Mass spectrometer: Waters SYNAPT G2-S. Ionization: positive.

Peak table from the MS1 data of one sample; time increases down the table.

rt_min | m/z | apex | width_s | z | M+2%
13.66 | 526.420 | 3.1e2 | 36 | - | -
13.66 | 538.152 | 2.3e2 | 13 | - | -
13.69 | 289.084 | 3.6e2 | 15 | - | -
13.69 | 377.092 | 3.4e2 | 10 | - | -
13.69 | 332.106 | 3.0e2 | 9 | - | -
13.69 | 401.208 | 2.6e2 | 22 | - | -
13.71 | 723.639 | 3.2e2 | 21 | - | -
13.71 | 753.634 | 2.8e2 | 14 | - | -
13.71 | 682.578 | 2.4e2 | 8 | - | -
13.74 | 252.139 | 3.2e2 | 32 | - | -
13.74 | 512.406 | 2.9e2 | 13 | - | -
13.74 | 144.979 | 2.9e2 | 15 | - | -
13.74 | 387.118 | 2.9e2 | 31 | - | -
13.74 | 402.113 | 2.8e2 | 9 | - | -
13.74 | 303.081 | 2.4e2 | 10 | - | -
13.79 | 261.071 | 3.1e2 | 31 | - | -
13.79 | 417.100 | 2.4e2 | 9 | - | -
13.79 | 173.076 | 2.3e2 | 7 | - | -
13.81 | 344.108 | 3.1e2 | 19 | - | -
13.81 | 144.099 | 2.4e2 | 36 | - | -
13.82 | 800.579 | 2.4e2 | 20 | - | -
13.84 | 294.164 | 3.6e2 | 7 | - | -
13.84 | 399.245 | 3.2e2 | 13 | - | -
13.84 | 240.227 | 3.1e2 | 28 | - | -
13.84 | 186.055 | 3.0e2 | 28 | - | -
13.84 | 600.455 | 2.5e2 | 6 | - | -
13.86 | 696.622 | 3.9e2 | 7 | - | -
13.86 | 487.152 | 3.1e2 | 18 | - | -
13.86 | 468.377 | 2.3e2 | 8 | - | -
13.87 | 667.576 | 4.2e2 | 16 | - | -
13.87 | 724.649 | 3.9e2 | 10 | - | -
13.87 | 324.177 | 3.7e2 | 6 | - | -
13.87 | 269.298 | 3.6e2 | 27 | - | -
13.87 | 210.070 | 3.1e2 | 17 | - | -
13.87 | 556.432 | 2.9e2 | 27 | - | -
13.89 | 335.334 | 3.4e2 | 45 | - | -
13.89 | 530.519 | 2.8e2 | 43 | - | -
13.89 | 779.128 | 2.8e2 | 5 | - | -
13.91 | 430.154 | 5.4e2 | 17 | - | -
13.91 | 800.615 | 3.1e2 | 9 | - | -
